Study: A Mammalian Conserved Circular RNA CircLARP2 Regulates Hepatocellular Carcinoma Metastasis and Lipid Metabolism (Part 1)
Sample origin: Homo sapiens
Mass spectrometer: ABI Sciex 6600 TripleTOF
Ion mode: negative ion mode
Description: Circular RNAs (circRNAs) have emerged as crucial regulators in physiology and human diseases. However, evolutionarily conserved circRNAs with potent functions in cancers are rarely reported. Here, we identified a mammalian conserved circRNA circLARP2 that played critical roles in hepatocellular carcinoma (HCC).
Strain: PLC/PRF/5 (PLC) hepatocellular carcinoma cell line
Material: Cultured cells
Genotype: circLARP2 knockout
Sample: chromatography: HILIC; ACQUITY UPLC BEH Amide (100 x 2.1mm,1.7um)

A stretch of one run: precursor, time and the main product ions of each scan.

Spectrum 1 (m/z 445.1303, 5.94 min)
{"msms": [[303.0939,6],[281.0978,6],[275.0269,6],[259.0270,6],[237.0357,6],[229.1181,6],[222.0253,6],[200.0524,6],[158.0409,6],[146.0975,6],[118.0444,6],[93.9940,6],[61.9865,100]]}

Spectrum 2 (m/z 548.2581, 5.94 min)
{"msms": [[548.2524,100],[504.2497,14],[504.2245,21],[469.2098,7],[458.2232,7],[443.2305,7],[429.2000,7],[428.2108,28],[384.2119,14],[384.1788,35],[328.1369,7],[311.1213,7],[301.1523,7],[284.1190,14],[275.0316,14],[267.1013,7],[267.0922,14],[259.0926,7],[200.0504,14],[171.0373,7],[118.0459,7],[113.0318,7]]}

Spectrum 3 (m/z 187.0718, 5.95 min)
{"msms": [[74.0245,100]]}

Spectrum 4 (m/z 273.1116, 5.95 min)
{"msms": [[157.1026,50],[157.0850,25],[154.0635,100],[137.0323,25],[136.0455,25],[118.0536,75],[115.0832,50],[115.0018,25],[74.0221,100]]}

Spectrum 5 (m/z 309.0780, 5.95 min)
{"msms": [[185.0611,33],[185.0496,33],[173.0592,100],[157.0585,33],[155.0470,33],[155.0382,67],[154.0548,33],[145.0972,33],[131.0412,33],[123.0582,100],[119.0159,33],[118.0490,67],[113.0677,33],[112.0376,67],[111.0596,33],[111.0507,33],[100.0021,67],[96.9554,33],[88.0388,33],[74.0233,67]]}

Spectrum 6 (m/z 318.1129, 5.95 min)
{"msms": [[274.1516,50],[217.1075,50],[204.0130,50],[202.0968,100],[145.0600,50],[120.9737,50],[119.0527,50],[113.0707,50],[108.0024,50],[88.0401,50],[74.0257,100],[71.0129,50]]}

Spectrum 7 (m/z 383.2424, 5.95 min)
{"msms": [[322.2155,50],[242.0835,100],[226.1628,50],[207.0487,50],[202.1028,50],[188.9406,50],[177.0264,50],[177.0077,50],[175.0297,100],[174.0255,100],[152.9945,50],[144.0413,50],[143.0396,50],[134.0436,50],[132.0275,50],[99.0615,50],[78.9593,50]]}

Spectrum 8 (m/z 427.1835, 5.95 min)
{"msms": [[409.1556,25],[397.1765,100],[379.1500,25],[367.1558,50],[323.1671,100],[303.0623,50],[282.1095,50],[264.0925,25],[252.0997,50],[211.1081,100],[195.9518,25],[153.0623,25],[146.0466,25],[145.0685,25],[116.0333,50],[114.0635,75],[98.0237,25]]}

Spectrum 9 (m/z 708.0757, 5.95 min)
{"msms": [[564.0654,16],[549.0524,16],[548.0783,16],[447.2006,31],[327.1807,47],[310.1481,16],[310.1308,16],[227.0957,16],[210.0784,31],[196.0698,16],[179.0437,16],[130.0859,100],[113.0348,16]]}

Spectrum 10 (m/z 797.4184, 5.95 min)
{"msms": [[797.4240,100],[767.3427,6],[735.0485,6],[327.1654,6]]}

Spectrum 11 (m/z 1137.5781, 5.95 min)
{"msms": [[1078.1857,33],[1077.5444,33],[1077.1802,33],[1031.9673,33],[1015.1141,33],[798.4163,33],[797.4160,100],[797.3882,100],[708.3204,33],[259.0836,33],[200.0485,33]]}

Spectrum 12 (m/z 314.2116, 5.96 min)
{"msms": [[258.1820,40],[242.1797,20],[217.1096,20],[208.0426,20],[186.1523,20],[173.0925,80],[131.0798,40],[129.0431,60],[128.0331,40],[118.0490,100],[115.0847,40],[99.0083,40],[75.0058,20],[74.0257,60],[72.0432,20]]}

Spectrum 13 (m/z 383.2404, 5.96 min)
{"msms": [[242.1863,50],[242.0857,100],[242.0704,50],[187.0928,50],[174.0199,50],[168.0423,50],[118.0490,50],[86.0227,50],[78.9580,50]]}

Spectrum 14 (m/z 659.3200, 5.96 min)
{"msms": [[659.3260,100],[615.2724,25],[276.1490,25],[259.0905,25],[185.0515,25]]}

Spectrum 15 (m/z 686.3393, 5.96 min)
{"msms": [[668.3188,50],[659.3188,50],[629.3000,50],[594.3048,50],[522.0262,50],[483.0313,100],[444.1008,50],[401.0222,50],[385.0636,50],[259.0950,50]]}

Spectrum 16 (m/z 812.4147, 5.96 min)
{"msms": [[797.9161,50],[751.0433,50],[706.9486,50],[690.0887,100],[686.3803,50],[646.0618,50],[608.1030,50],[467.0758,50],[467.0576,50],[259.0950,50],[259.0769,50],[200.0525,50]]}

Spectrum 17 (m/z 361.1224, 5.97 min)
{"msms": [[220.0826,33],[195.0501,67],[177.0433,33],[124.9909,33],[118.0506,100],[87.0541,33],[74.0270,100],[59.0183,33],[59.0118,33]]}

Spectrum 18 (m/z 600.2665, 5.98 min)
{"msms": [[600.2632,6],[556.2838,6],[556.2572,13],[502.0251,6],[263.0684,6],[218.1213,6],[217.1180,100],[179.0551,6],[72.9898,6]]}

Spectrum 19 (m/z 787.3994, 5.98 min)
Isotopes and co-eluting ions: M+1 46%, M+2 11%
{"msms": [[787.4015,42],[769.4036,4],[769.3608,4],[758.3666,4],[757.3763,51],[739.3677,10],[728.3860,6],[728.3670,4],[728.3367,3],[727.3776,100],[498.2824,3],[498.2542,2],[497.2635,31],[480.2501,4],[480.2316,2],[465.2528,2],[356.1258,2],[326.1118,3],[289.1101,8],[259.1042,3],[241.0899,2],[229.0970,2]]}

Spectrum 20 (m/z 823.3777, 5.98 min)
{"msms": [[788.4112,13],[787.4133,100],[787.3305,6],[758.4014,9],[757.3802,92],[740.4188,3],[739.4022,9],[739.3640,9],[728.3860,6],[728.3632,9],[727.3700,85],[725.3439,3],[542.0524,3],[498.3388,3],[498.2635,3],[497.2823,41],[465.2558,6],[400.2406,3],[326.1194,6],[289.1125,3],[259.0929,3],[200.0546,3]]}

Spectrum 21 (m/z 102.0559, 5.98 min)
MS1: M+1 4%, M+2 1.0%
{"msms": [[61.9866,100]]}

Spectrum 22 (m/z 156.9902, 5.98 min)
{"msms": [[75.0266,4],[74.0270,4],[59.0140,100]]}

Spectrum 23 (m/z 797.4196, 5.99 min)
{"msms": [[797.4086,100],[787.4330,6],[787.3896,14],[787.3542,6],[757.3763,25],[757.3492,9],[739.3754,6],[728.3973,9],[728.3594,6],[728.3557,6],[727.4041,14],[727.3738,26],[727.3093,3],[658.3671,3],[564.1259,3],[498.2761,3],[497.2635,22],[495.7043,3],[465.2285,3],[289.1244,3],[259.0906,6],[229.0864,3]]}

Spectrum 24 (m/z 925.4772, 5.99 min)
{"msms": [[882.4434,25],[881.4419,50],[881.4127,25],[881.0665,25],[863.4379,25],[797.4007,100],[797.3848,75],[787.4330,25],[787.3936,25],[757.4111,25],[757.3647,25],[727.3965,75],[727.3662,75],[497.2823,25],[200.0546,25]]}

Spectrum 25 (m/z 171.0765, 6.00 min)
{"msms": [[125.0710,8],[99.0546,8],[75.0254,8],[74.0234,100]]}

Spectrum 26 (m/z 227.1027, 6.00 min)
{"msms": [[130.0492,33],[128.0269,33],[113.0305,33],[102.0557,100],[97.0372,33],[59.0151,100]]}

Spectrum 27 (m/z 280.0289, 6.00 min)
{"msms": [[195.0522,100],[177.0340,20],[149.0387,20],[141.0219,20],[129.0193,20],[118.0522,20],[98.0280,20],[89.0225,20],[75.0059,80],[74.0222,20],[72.0147,20],[71.0118,20],[61.9888,20],[59.0129,40]]}

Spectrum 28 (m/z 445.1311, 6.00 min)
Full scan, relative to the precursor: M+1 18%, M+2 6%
{"msms": [[319.0557,2],[281.0770,2],[222.0340,2],[156.0267,2],[155.0384,2],[123.0162,2],[118.0552,5],[74.0234,2],[62.9940,2],[61.9888,100]]}

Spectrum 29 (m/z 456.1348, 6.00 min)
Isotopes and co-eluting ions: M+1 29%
{"msms": [[276.9976,6],[221.0656,6],[195.0522,6],[179.0533,19],[123.0194,6],[119.0313,12],[118.0461,6],[72.9934,100],[61.9877,12]]}

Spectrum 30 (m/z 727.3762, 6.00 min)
{"msms": [[709.3274,7],[683.8837,7],[653.9329,7],[586.0990,7],[548.1183,7],[519.1189,7],[498.2543,7],[497.2731,100],[491.2378,7],[480.2379,7],[400.2603,14],[270.1440,14],[229.0950,7],[118.0507,14]]}

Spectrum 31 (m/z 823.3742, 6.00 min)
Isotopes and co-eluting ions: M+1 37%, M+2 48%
{"msms": [[823.3643,17],[788.4075,8],[788.3838,8],[787.4372,4],[787.3939,57],[769.3961,4],[758.4249,4],[757.3997,100],[757.3533,12],[739.3832,4],[739.3680,8],[728.3596,4],[728.3369,4],[727.3626,29],[727.3020,4],[498.2762,4],[498.2606,4],[497.2731,23],[497.2417,4],[480.2441,8],[259.0839,4],[229.0992,4]]}

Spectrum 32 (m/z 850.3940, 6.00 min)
{"msms": [[823.3643,15],[790.4052,15],[788.3917,15],[788.1037,7],[787.3978,100],[784.9276,7],[758.3862,15],[757.3881,49],[739.3489,7],[727.3778,36],[727.3361,7],[664.0110,7],[526.0829,7],[497.2793,15],[497.2605,7],[259.0952,7],[118.0446,7]]}

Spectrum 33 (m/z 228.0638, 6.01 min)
{"msms": [[154.0305,13],[148.0249,32],[102.0529,6],[79.9576,13],[78.9568,100],[76.9557,13],[74.0222,6],[69.0096,19],[41.9990,13]]}

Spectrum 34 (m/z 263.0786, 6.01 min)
{"msms": [[162.0245,50],[148.0266,50],[147.0640,50],[119.0512,50],[81.0469,50],[71.0130,50],[59.0108,100]]}

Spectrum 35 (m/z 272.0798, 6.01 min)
{"msms": [[128.0301,50],[126.0614,50],[113.0320,100],[82.9734,50]]}

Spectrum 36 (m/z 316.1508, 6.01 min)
{"msms": [[223.1199,33],[197.1260,33],[187.1007,33],[166.0865,33],[155.1154,33],[132.0389,100],[128.0348,67],[126.0882,33],[118.0476,33],[112.0392,100],[89.0318,67],[78.9606,100],[74.0222,33],[72.0087,33]]}

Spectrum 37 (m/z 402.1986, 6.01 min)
{"msms": [[402.1968,50],[358.1679,100],[247.0742,50],[158.0923,50],[156.0197,50],[128.0348,50],[118.0491,100],[89.0252,50],[88.0402,100],[74.0210,50]]}

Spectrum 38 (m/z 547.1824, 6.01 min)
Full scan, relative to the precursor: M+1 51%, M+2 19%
{"msms": [[295.0657,12],[263.0798,24],[263.0593,12],[221.0635,12],[179.0683,24],[179.0570,100],[165.0378,24],[164.0357,91],[161.0459,24],[149.0421,12],[119.0313,12],[100.0387,12],[89.0225,12],[71.0106,24],[62.9907,12]]}

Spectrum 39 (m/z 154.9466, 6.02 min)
{"msms": [[137.0489,4],[137.0341,4],[109.0579,8],[109.0461,30],[107.0263,4],[93.0510,52],[81.0570,4],[81.0494,26],[76.9754,8],[76.9644,4],[72.9958,8],[67.0291,4],[66.0366,8],[59.0151,100],[44.9994,8]]}

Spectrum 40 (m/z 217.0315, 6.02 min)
{"msms": [[156.9812,23],[109.0417,8],[93.0442,15],[81.0443,8],[75.0266,8],[75.0083,8],[61.9888,8],[59.0161,100]]}

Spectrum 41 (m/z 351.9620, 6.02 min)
{"msms": [[237.9303,50],[195.0541,50],[195.0423,50],[165.0342,100],[143.0448,50],[118.0522,50],[75.0095,50]]}

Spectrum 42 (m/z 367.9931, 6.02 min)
{"msms": [[188.9349,100],[164.0339,50],[118.0506,50],[85.0106,50],[59.0118,50]]}

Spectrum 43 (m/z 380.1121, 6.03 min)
{"msms": [[226.0806,33],[195.0541,33],[195.0462,33],[182.0932,67],[123.0567,67],[118.0491,33],[74.0258,67],[59.0129,100]]}

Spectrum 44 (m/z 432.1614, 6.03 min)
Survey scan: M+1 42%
{"msms": [[432.1602,33],[335.0920,33],[313.1100,33],[189.0682,33],[167.0821,100],[128.0316,33],[119.0389,67],[118.0476,33],[101.0235,100],[100.0429,67],[89.0199,33],[59.0129,67]]}

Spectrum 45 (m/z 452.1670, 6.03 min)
{"msms": [[390.1623,50],[362.1385,50],[351.9590,50],[332.1200,50],[310.9382,100],[307.9326,50],[302.1141,50],[302.0970,50],[245.0903,50],[228.9248,50],[176.0389,50],[167.0857,50],[118.0476,50],[74.0210,50]]}

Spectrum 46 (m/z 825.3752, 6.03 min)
{"msms": [[789.3939,67],[789.3545,33],[788.4152,33],[787.4252,67],[787.4015,33],[787.3857,100],[787.3345,33],[759.3924,33],[757.3956,67],[729.4026,67]]}

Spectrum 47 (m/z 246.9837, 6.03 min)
{"msms": [[105.0167,33],[100.0219,33],[75.0083,33],[74.0270,33],[74.0234,100],[61.9855,33],[59.0129,100]]}

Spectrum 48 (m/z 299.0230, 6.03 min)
{"msms": [[262.9954,100],[223.0254,50],[173.0131,100],[147.0111,50],[141.0185,50],[140.0308,50],[138.9802,100],[119.0543,50],[118.0537,100],[96.0403,50],[78.9581,100],[74.0246,100],[59.0140,100],[42.9993,50]]}

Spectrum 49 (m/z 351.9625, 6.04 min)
{"msms": [[333.0759,25],[333.0553,25],[195.0501,50],[182.0534,25],[171.0081,100],[78.9581,75],[74.0234,25],[71.0118,25]]}

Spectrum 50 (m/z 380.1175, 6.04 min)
{"msms": [[226.0848,100],[216.9980,50],[182.0951,50],[167.0476,50],[123.0583,100],[118.0537,100],[78.9556,50],[59.0140,50]]}

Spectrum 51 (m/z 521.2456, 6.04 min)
{"msms": [[477.2218,100],[396.9639,50],[357.0492,50],[300.1805,50],[300.1512,50],[259.0906,100],[256.1250,100],[118.0583,100]]}

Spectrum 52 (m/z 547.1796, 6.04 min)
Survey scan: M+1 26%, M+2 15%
{"msms": [[530.2291,9],[504.2376,9],[474.0317,9],[428.1967,9],[384.1710,9],[367.1129,9],[342.9908,9],[284.1430,9],[267.1062,9],[263.0775,18],[263.0638,18],[256.1250,9],[200.0447,9],[179.0532,36],[164.0375,100],[161.0458,18],[119.0328,27],[118.0491,9],[101.0221,9],[89.0252,18],[62.9929,9]]}

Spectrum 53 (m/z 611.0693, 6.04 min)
{"msms": [[467.0488,50],[385.0693,50],[385.0528,50],[228.0688,100],[228.0561,50],[164.0465,50],[164.0375,50],[142.0516,50],[119.0313,50],[118.0506,50]]}

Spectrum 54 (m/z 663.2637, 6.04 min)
{"msms": [[663.2615,100],[619.2526,45],[575.1997,15],[440.0742,15],[304.0344,15],[259.0861,15],[118.0461,15]]}

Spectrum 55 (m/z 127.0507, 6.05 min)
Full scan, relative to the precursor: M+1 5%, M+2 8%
{"msms": [[44.9956,100]]}

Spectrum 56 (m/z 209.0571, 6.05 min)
{"msms": [[78.9568,100],[59.0108,50]]}

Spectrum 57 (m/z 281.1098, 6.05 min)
{"msms": [[263.1140,67],[263.0935,67],[237.1161,67],[208.0915,33],[165.0739,33],[152.0315,33],[150.0112,33],[149.0318,67],[131.0848,33],[128.0332,100],[119.0497,33],[118.0476,67],[101.0278,33],[100.0373,67],[96.0445,33],[87.0083,33],[85.0274,33],[75.0107,33],[74.0234,67],[59.0140,33]]}

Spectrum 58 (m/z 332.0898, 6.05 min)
{"msms": [[210.0806,16],[203.0829,16],[188.9388,16],[171.0026,48],[169.0477,16],[164.0321,16],[155.0419,16],[153.0016,16],[145.0568,65],[128.0332,32],[118.0491,32],[109.0418,48],[98.0655,32],[87.0043,16],[78.9581,100],[74.0246,48],[62.9873,16]]}

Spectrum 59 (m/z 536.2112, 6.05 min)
{"msms": [[536.2092,100],[506.1959,9],[506.1801,28],[429.2267,28],[429.2093,19],[375.1308,9],[357.1130,9],[229.1332,28],[229.1205,9]]}

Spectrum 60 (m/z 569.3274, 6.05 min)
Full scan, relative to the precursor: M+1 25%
{"msms": [[551.2908,25],[536.1929,50],[525.2582,25],[493.3047,25],[462.9735,25],[454.2531,25],[450.1953,50],[341.1769,100],[334.1513,25],[327.1988,25],[286.0410,25],[127.0446,25]]}

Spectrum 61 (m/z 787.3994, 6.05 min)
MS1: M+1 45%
{"msms": [[787.3978,23],[758.4094,8],[758.3668,8],[757.3881,96],[752.3770,8],[743.7952,8],[739.3679,15],[728.3634,15],[727.3664,100],[727.3019,8],[725.3403,8],[570.2701,8],[569.3276,15],[506.0031,8],[497.2981,15],[497.2636,31],[480.2502,8],[341.1821,8],[259.1065,15],[259.0862,8]]}

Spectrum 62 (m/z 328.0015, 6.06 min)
{"msms": [[212.1426,50],[201.9691,100],[177.0396,100],[145.0635,50],[88.0389,50],[74.0222,50]]}

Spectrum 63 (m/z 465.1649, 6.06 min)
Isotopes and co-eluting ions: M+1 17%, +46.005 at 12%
{"msms": [[465.1620,80],[428.1735,20],[345.1333,100],[345.1125,40],[262.0802,20],[245.0420,40],[236.1024,20],[174.0534,20],[148.0489,100],[127.0494,20],[116.0122,20],[113.0349,20],[59.0162,20],[46.9948,20],[41.9972,20]]}
